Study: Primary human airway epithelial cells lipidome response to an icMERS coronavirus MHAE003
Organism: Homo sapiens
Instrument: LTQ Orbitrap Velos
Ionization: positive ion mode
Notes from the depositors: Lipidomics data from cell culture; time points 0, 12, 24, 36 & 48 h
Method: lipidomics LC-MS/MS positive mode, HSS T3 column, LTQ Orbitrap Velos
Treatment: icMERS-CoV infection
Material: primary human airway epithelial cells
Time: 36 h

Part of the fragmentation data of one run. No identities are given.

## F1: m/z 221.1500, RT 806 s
strong (>30%): 149.174 151.159 165.214
medium (5-30%): 99.136 179.177 193.066 204.181
weak (<5%): 150.121 166.191

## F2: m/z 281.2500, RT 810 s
strong (>30%): 97.130 165.185 225.238 264.281
medium (5-30%): 113.001 125.129 141.123 151.176 182.201 183.233 193.116 195.237 199.026

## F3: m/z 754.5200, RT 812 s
strong (>30%): 133.086 277.216 278.219
medium (5-30%): 90.063 121.065 131.070 134.089 147.080 148.084 149.097 165.091 166.094 177.112 178.115 233.190 234.193 235.196 279.222

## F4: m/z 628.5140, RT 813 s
strong (>30%): 516.558
medium (5-30%): 489.546 515.603
weak (<5%): 474.567 517.179

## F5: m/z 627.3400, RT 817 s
strong (>30%): 515.540 609.683
medium (5-30%): 326.347 385.416 472.560 487.593 488.583 526.641 527.544 541.635 551.648 553.670 554.645 567.625 569.522 582.654 595.498 619.317

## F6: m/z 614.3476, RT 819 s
strong (>30%): 140.143 501.365
medium (5-30%): 141.146 273.086 329.112 357.067 362.229 458.398 459.399 474.352 475.353 483.355 502.368 595.475 596.479 599.472
weak (<5%): 388.245 484.359

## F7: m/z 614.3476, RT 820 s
strong (>30%): 501.510 502.481
medium (5-30%): 595.657 596.678 597.573 599.649 605.292

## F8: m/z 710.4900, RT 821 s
strong (>30%): 133.086 277.216 278.220
medium (5-30%): 90.063 121.065 122.069 134.089 135.091 147.080 148.083 165.091 166.094 177.112 178.116 233.190 234.193 235.197 279.223

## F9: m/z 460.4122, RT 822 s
strong (>30%): 321.349 348.402
medium (5-30%): 347.404 404.320 415.442 442.468 443.433
weak (<5%): 349.420 397.426 403.431

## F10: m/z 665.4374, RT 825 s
strong (>30%): 563.546 647.609 648.612
medium (5-30%): 581.533 609.641

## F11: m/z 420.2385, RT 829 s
strong (>30%): 403.350
medium (5-30%): 402.651
weak (<5%): 357.407 364.315 401.664

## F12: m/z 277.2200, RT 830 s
strong (>30%): 193.210 221.261
medium (5-30%): 135.101 147.166 149.180 161.197 179.167 201.227 207.253 222.181 235.288 258.715
weak (<5%): 195.245 218.194

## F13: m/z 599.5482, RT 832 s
strong (>30%): 486.670 488.276
medium (5-30%): 140.154 461.833 489.122
weak (<5%): 321.701 347.750 582.212

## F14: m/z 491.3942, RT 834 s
strong (>30%): 379.414
medium (5-30%): 337.407 378.445 384.862 391.710 392.437 433.440 473.543 482.578
weak (<5%): 380.307

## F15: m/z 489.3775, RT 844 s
strong (>30%): 377.389
medium (5-30%): 335.374 378.216 417.475 433.295 471.458 474.469
weak (<5%): 223.262 376.452

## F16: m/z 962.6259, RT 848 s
strong (>30%): 945.854
medium (5-30%): 227.230 945.205

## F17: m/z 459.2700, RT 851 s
strong (>30%): 403.203
medium (5-30%): 347.141 459.265

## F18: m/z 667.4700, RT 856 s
strong (>30%): 650.627
medium (5-30%): 227.244 649.640 658.690

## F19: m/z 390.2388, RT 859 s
strong (>30%): 306.324
medium (5-30%): 307.277 362.403

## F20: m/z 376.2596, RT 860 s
strong (>30%): 358.398
medium (5-30%): 292.309 302.359 313.301 357.438 359.372
weak (<5%): 341.405

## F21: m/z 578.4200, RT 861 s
strong (>30%): 133.086 134.089 234.193 277.216 278.220
medium (5-30%): 90.063 95.086 121.065 122.068 147.081 165.091 166.094 177.112 178.115 210.120 233.189 235.197 279.223

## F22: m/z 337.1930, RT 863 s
strong (>30%): 281.231 309.268 319.379
medium (5-30%): 253.306 282.024 320.151
weak (<5%): 163.155 207.181 225.241 283.297

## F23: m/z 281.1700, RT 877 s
strong (>30%): 206.160 207.151
medium (5-30%): 149.071 150.087 151.099 205.216 223.268 264.331
weak (<5%): 165.175

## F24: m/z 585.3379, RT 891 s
strong (>30%): 123.117 216.123 371.217 585.338
medium (5-30%): 176.092 202.107 324.217 331.186
weak (<5%): 159.065 227.200 242.138 397.233

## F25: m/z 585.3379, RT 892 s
strong (>30%): 216.229 371.369
medium (5-30%): 298.320 372.024 453.434 538.515
weak (<5%): 331.392 377.445

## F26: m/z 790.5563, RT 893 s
strong (>30%): 605.779 773.769
medium (5-30%): 677.749 772.782

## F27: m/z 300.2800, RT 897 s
strong (>30%): 140.143 300.277
medium (5-30%): 263.733
weak (<5%): 141.147 264.235

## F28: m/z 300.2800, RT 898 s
strong (>30%): 140.168 263.921 292.032
medium (5-30%): 283.342

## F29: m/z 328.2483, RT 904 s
strong (>30%): 255.195 310.357 311.278
medium (5-30%): 100.066 140.142 188.220 272.334 283.351 292.353
weak (<5%): 206.025 300.365

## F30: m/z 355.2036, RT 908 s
strong (>30%): 287.228 299.287
medium (5-30%): 231.192 287.873 337.416

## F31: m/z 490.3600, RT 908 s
strong (>30%): 104.107 335.255 377.254 378.256 431.216
medium (5-30%): 121.065 122.068 133.086 134.089 165.091 166.094 223.130 233.188 277.216 278.219 279.221 336.258 361.212

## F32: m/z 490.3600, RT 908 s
strong (>30%): 472.556 473.501
medium (5-30%): 377.398 474.161

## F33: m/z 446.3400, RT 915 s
strong (>30%): 316.184 317.185 429.311
medium (5-30%): 90.063 121.065 122.068 133.086 134.089 165.091 166.095 209.115 210.120 279.222 315.179
weak (<5%): 135.090 140.143 167.095 177.111

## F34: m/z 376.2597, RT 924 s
strong (>30%): 358.391
medium (5-30%): 293.309 302.355 340.373 357.433

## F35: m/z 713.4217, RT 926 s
strong (>30%): 216.123
medium (5-30%): 123.117 242.138 298.201 499.301 713.422
weak (<5%): 159.065

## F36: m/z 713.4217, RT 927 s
strong (>30%): 216.175 298.322 499.477 581.555
medium (5-30%): 216.869 416.362 538.518
weak (<5%): 695.774

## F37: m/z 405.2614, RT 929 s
strong (>30%): 386.324 387.360
medium (5-30%): 283.318 302.235 303.237 320.147 345.278 347.429 349.196 359.401 368.375 369.339 388.227

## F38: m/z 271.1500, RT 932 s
strong (>30%): 121.065 165.091
medium (5-30%): 93.070 133.086 147.080 209.117 271.149

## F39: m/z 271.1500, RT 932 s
strong (>30%): 165.138 177.184 209.191
medium (5-30%): 121.131 133.103 165.836 183.202 227.214
weak (<5%): 177.836

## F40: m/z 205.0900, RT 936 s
strong (>30%): 135.057 149.188
medium (5-30%): 107.127 145.128 147.166 148.089 161.205 163.214 188.219
weak (<5%): 175.148 178.037

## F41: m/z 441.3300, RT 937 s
strong (>30%): 378.409 423.416 424.451
medium (5-30%): 283.290 309.325 321.378 325.372 355.372 367.443 381.423 383.315 384.832 395.429 396.443 397.669 399.218 405.453 409.450

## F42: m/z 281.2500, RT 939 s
strong (>30%): 263.311
medium (5-30%): 123.119 179.213 181.219 207.174 223.258 225.214 235.246 245.294 281.250
weak (<5%): 145.076 239.300

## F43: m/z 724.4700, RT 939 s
strong (>30%): 103.039
medium (5-30%): 104.042 121.065 133.086 147.065 165.091 233.190 234.193 277.216 278.219
weak (<5%): 147.080

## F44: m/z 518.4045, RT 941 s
strong (>30%): 363.422 364.443 390.475
medium (5-30%): 389.428 444.534 446.511 473.520 500.475 501.599
weak (<5%): 462.558

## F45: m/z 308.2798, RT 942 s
strong (>30%): 136.957 151.198 231.007 234.281 235.239 280.213
medium (5-30%): 168.199 183.194 200.783 219.275 220.100 223.100 229.832 276.343

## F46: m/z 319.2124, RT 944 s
strong (>30%): 197.214 263.161 301.314
medium (5-30%): 149.134 216.993 249.287 261.279
weak (<5%): 139.166 193.203

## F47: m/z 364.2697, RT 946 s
strong (>30%): 319.331
medium (5-30%): 263.213 320.057

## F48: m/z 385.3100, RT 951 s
strong (>30%): 227.165 228.254 273.265 367.434
medium (5-30%): 219.171 247.310 263.306 265.286 269.244 271.318 272.321 325.391 329.334 339.357 349.387 357.427
weak (<5%): 315.347 341.325

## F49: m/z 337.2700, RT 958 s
strong (>30%): 281.222 319.398
medium (5-30%): 149.175 281.859 301.373
weak (<5%): 123.088 279.343

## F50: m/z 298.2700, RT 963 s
strong (>30%): 171.207 181.180 182.119 197.239 224.272 238.800 262.725 271.316
medium (5-30%): 81.107 180.199 208.907 220.265

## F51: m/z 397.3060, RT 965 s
strong (>30%): 379.432
medium (5-30%): 135.158 149.186 225.168 271.213 275.270 309.380 337.419 352.381 361.434 365.246 378.689 380.383
weak (<5%): 229.238

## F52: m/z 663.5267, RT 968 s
strong (>30%): 524.519 551.559 607.536 631.660
medium (5-30%): 502.556 542.665 550.598 558.627 588.664 600.665 616.711 655.227
weak (<5%): 412.380 571.722 645.597

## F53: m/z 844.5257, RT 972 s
strong (>30%): 227.249 827.722
medium (5-30%): 487.469 531.556 659.799 826.945

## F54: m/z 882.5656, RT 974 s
strong (>30%): 385.356 467.520 499.450 581.578 668.653 699.617 750.746
medium (5-30%): 216.186 298.287 585.556 731.693 865.813
weak (<5%): 416.470 751.523 864.744

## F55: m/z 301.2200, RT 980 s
strong (>30%): 135.140 141.125 149.198 243.248 245.302 264.125 284.292 292.304
medium (5-30%): 163.212 169.085 265.028

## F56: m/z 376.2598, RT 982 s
strong (>30%): 293.367 358.437
medium (5-30%): 302.328 313.358
weak (<5%): 255.152

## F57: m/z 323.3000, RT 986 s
strong (>30%): 305.374
medium (5-30%): 123.140 267.281
weak (<5%): 137.120 151.140 191.149 263.331

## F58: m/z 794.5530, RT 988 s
strong (>30%): 563.369 647.427
medium (5-30%): 581.380 629.416 665.437

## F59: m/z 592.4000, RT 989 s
strong (>30%): 103.039
medium (5-30%): 104.042 105.043 121.065 147.066 165.091 166.095 233.188 234.193 235.197 277.216 278.219 279.222
weak (<5%): 209.115 463.249

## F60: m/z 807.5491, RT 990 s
strong (>30%): 563.369 647.427
medium (5-30%): 462.286 479.313 507.306 545.358 581.380 591.364 665.437 675.423 731.484
weak (<5%): 489.297 497.323
